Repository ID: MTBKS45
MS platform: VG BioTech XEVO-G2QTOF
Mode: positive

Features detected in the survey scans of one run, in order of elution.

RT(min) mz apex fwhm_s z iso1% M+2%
1.18 310.088 5.5e2 4 - - -
1.18 263.088 3.2e2 1 - - -
1.18 196.046 3.7e2 2 - - -
1.19 128.949 2.9e2 1 - - -
1.19 169.036 3.0e2 1 - - -
1.19 141.018 3.0e2 0 - - -
1.20 263.016 4.8e2 1 - - -
1.20 162.022 2.8e2 2 - - -
1.20 189.038 3.8e2 1 - - -
1.20 230.990 3.2e2 1 - - -
1.21 133.060 2.8e2 1 - - -
1.21 263.018 3.8e2 1 - - -
1.22 116.071 4.0e2 1 - - -
1.22 162.026 3.1e2 1 - - -
1.22 310.093 3.5e2 2 - - -
1.22 169.036 3.1e2 2 - - -
1.23 189.041 4.0e2 1 - - -
1.23 131.034 5.8e2 5 - - -
1.23 175.024 6.0e2 6 - - -
1.23 157.014 4.6e2 0 - - -
1.23 129.020 3.5e2 1 - - -
1.24 141.018 4.3e2 3 - - -
1.24 230.991 3.4e2 1 - - -
1.24 256.086 3.0e2 2 - - -
1.24 158.961 4.8e2 6 1 15 -
1.25 177.040 5.1e2 3 - - -
1.25 310.090 4.6e2 1 - - -
1.26 189.041 4.5e2 1 - - -
1.26 263.020 3.7e2 1 - - -
1.26 196.046 2.9e2 1 - - -
1.27 157.015 3.9e2 1 - - -
1.27 263.024 3.1e2 1 - - -
1.28 256.083 2.9e2 1 - - -
1.30 196.064 4.6e2 4 - - -
1.30 179.048 5.2e2 2 - - -
1.30 196.047 3.5e2 0 - - -
1.30 309.097 5.4e2 1 - - -
1.31 196.044 3.3e2 1 - - -
1.31 175.025 2.8e2 1 - - -
1.31 147.079 3.2e2 1 - - -
1.32 179.050 6.1e2 4 - - -
1.32 309.094 5.3e2 3 - - -
1.32 329.140 3.4e2 1 - - -
1.33 196.047 3.1e2 3 - - -
1.34 189.039 2.9e2 1 - - -
1.35 147.075 3.2e2 1 - - -
1.36 309.097 3.7e2 2 - - -
1.38 382.040 3.2e2 0 - - -
1.38 344.082 6.8e2 3 - - -
1.39 118.031 4.1e2 2 - - -
1.39 303.137 3.1e2 2 - - -
1.39 157.017 2.9e2 1 - - -
1.39 382.045 2.9e2 1 - - -
1.39 157.014 3.4e2 1 - - -
1.39 358.097 3.5e2 1 - - -
1.40 160.060 3.9e2 1 - - -
1.41 150.057 3.6e2 1 - - -
1.42 147.077 3.0e2 1 - - -
1.42 310.091 5.6e2 1 - - -
1.42 358.101 2.7e2 2 - - -
1.46 196.047 6.2e2 3 - - -
1.46 358.100 3.2e2 1 - - -
1.46 196.044 3.2e2 1 - - -
1.46 177.039 2.9e2 1 - - -
1.47 150.058 6.7e2 5 - - -
1.47 147.075 2.9e2 1 - - -
1.47 133.032 6.0e2 1 - - -
1.49 251.071 3.8e2 3 - - -
1.51 169.032 3.8e2 1 - - -
1.51 251.075 3.8e2 0 - - -
1.52 340.079 2.9e2 2 - - -
1.52 251.070 3.9e2 2 - - -
1.54 340.084 4.4e2 1 - - -
1.54 346.046 3.5e2 1 - - -
1.54 245.059 2.8e2 1 - - -
1.54 196.063 2.8e2 1 - - -
1.55 290.083 3.3e2 3 - - -
1.57 196.048 3.8e2 1 - - -
1.58 340.079 3.7e2 1 - - -
1.58 186.956 3.4e2 3 - - -
1.58 196.065 2.8e2 0 - - -
1.59 168.066 3.4e2 4 - - -
1.59 130.965 3.0e2 1 - - -
1.60 310.093 6.4e2 1 - - -
1.60 233.054 4.1e2 1 - - -
1.60 159.967 3.5e2 1 - - -
1.60 196.051 3.4e2 1 - - -
1.61 330.118 3.5e2 3 - - -
1.61 279.091 3.0e2 1 - - -
1.61 310.084 5.9e2 1 - - -
1.62 358.094 2.7e2 2 - - -
1.63 130.049 4.8e2 3 - - -
1.64 186.955 3.6e2 6 - - -
1.69 196.043 6.0e2 1 - - -
1.72 197.051 3.1e2 1 - - -
1.73 928.015 3.7e2 1 - - -
1.73 129.058 3.2e2 3 - - -
1.74 664.118 4.3e2 3 1 46 -
1.74 491.978 4.8e2 1 - - -
1.74 129.036 4.6e2 3 - - -
1.74 796.140 4.0e2 1 - - -
1.74 325.078 6.0e2 2 - - -
1.74 276.004 5.9e2 2 - - -
1.74 875.100 5.1e2 1 - - -
1.74 795.127 4.1e2 1 - - -
1.74 229.156 3.4e2 1 - - -
1.74 438.052 5.8e2 2 - - -
1.74 428.033 3.0e2 0 - - -
1.75 476.009 4.5e2 3 - - -
1.75 928.025 3.8e2 1 1 45 40
1.75 199.046 2.8e2 2 - - -
1.75 928.008 3.2e2 1 1 38 -
1.75 769.178 3.0e2 2 - - -
1.76 175.118 2.7e2 1 - - -
1.76 270.098 4.8e2 3 - - -
1.76 333.134 4.0e2 2 1 36 -
1.76 256.131 3.9e2 1 - - -
1.77 491.975 3.4e2 1 - - -
1.77 130.030 3.2e2 2 - - -
1.77 124.041 2.9e2 1 - - -
1.77 146.068 2.8e2 0 - - -
1.78 619.126 2.7e2 1 1 26 -
1.78 241.156 6.1e2 1 - - -
1.78 141.956 2.8e2 1 - - -
1.78 124.038 3.2e2 1 - - -
1.79 277.069 3.5e2 1 - - -
1.79 312.129 4.2e2 2 - - -
1.80 166.057 3.3e2 1 - - -
1.80 130.965 3.0e2 1 - - -
1.80 229.154 2.8e2 2 - - -
1.81 147.044 5.7e2 1 - - -
1.81 175.117 4.3e2 1 - - -
1.82 175.120 5.0e2 3 - - -
1.82 123.043 4.1e2 1 - - -
1.82 358.104 5.2e2 1 - - -
1.82 471.107 4.5e2 1 - - -
1.82 215.108 4.0e2 1 - - -
1.82 325.110 3.5e2 1 - - -
1.82 341.109 3.0e2 1 - - -
1.82 166.073 6.1e2 1 1 13 -
1.82 228.074 4.1e2 1 - - -
1.83 307.587 2.8e2 1 - - -
1.83 340.099 2.8e2 1 - - -
1.83 209.102 4.1e2 1 - - -
1.83 328.124 3.4e2 1 - - -
1.83 307.083 6.8e2 1 - - -
1.83 372.114 2.7e2 0 - - -
1.84 340.106 5.1e2 2 - - -
1.84 215.111 4.2e2 1 - - -
1.84 325.107 2.9e2 1 - - -
1.84 166.071 4.7e2 1 1 18 -
1.84 309.025 3.5e2 3 - - -
1.84 261.037 4.0e2 2 - - -
1.84 175.117 6.7e2 1 - - -
1.85 381.044 3.8e2 1 - - -
1.85 414.156 3.3e2 1 - - -
1.85 332.134 6.3e2 1 - - -
1.85 307.082 4.7e2 2 - - -
1.86 209.103 3.0e2 0 - - -
1.86 221.096 3.6e2 1 - - -
1.86 138.091 5.4e2 3 - - -
1.86 380.038 3.9e2 2 - - -
1.86 268.104 2.9e2 1 - - -
1.86 221.090 3.0e2 2 - - -
1.86 101.023 4.0e2 2 - - -
1.87 241.154 6.4e2 3 1 18 -
1.90 210.065 4.1e2 1 - - -
1.90 201.039 3.6e2 5 - - -
1.90 175.115 3.1e2 1 - - -
1.91 241.157 5.9e2 3 - - -
1.91 583.170 3.4e2 1 - - -
1.91 229.156 3.4e2 1 - - -
1.92 299.118 4.7e2 4 - - -
1.92 130.966 2.9e2 1 - - -
1.92 141.958 5.5e2 5 - - -
1.93 307.082 3.2e2 2 - - -
1.93 425.027 2.9e2 1 - - -
1.93 241.152 4.5e2 1 - - -
1.93 186.956 4.2e2 1 - - -
1.94 137.064 5.5e2 2 - - -
1.94 186.953 3.2e2 1 - - -
1.94 130.051 2.9e2 1 - - -
1.94 160.079 6.2e2 1 - - -
1.95 111.018 2.7e2 1 - - -
1.97 372.111 3.6e2 1 - - -
1.97 175.120 3.6e2 1 - - -
1.98 308.093 3.1e2 1 - - -
1.99 375.115 3.5e2 2 - - -
1.99 182.985 2.8e2 1 - - -
1.99 186.956 4.1e2 1 - - -
2.00 186.954 4.7e2 2 - - -
2.00 158.002 3.3e2 1 - - -
2.01 175.118 3.3e2 1 - - -
2.02 217.118 4.2e2 1 - - -
2.02 141.962 3.3e2 1 - - -
2.02 361.139 3.1e2 1 - - -
2.02 229.155 6.3e2 2 - - -
2.02 111.019 4.1e2 1 - - -
2.03 342.136 3.0e2 1 - - -
2.03 241.154 3.6e2 2 - - -
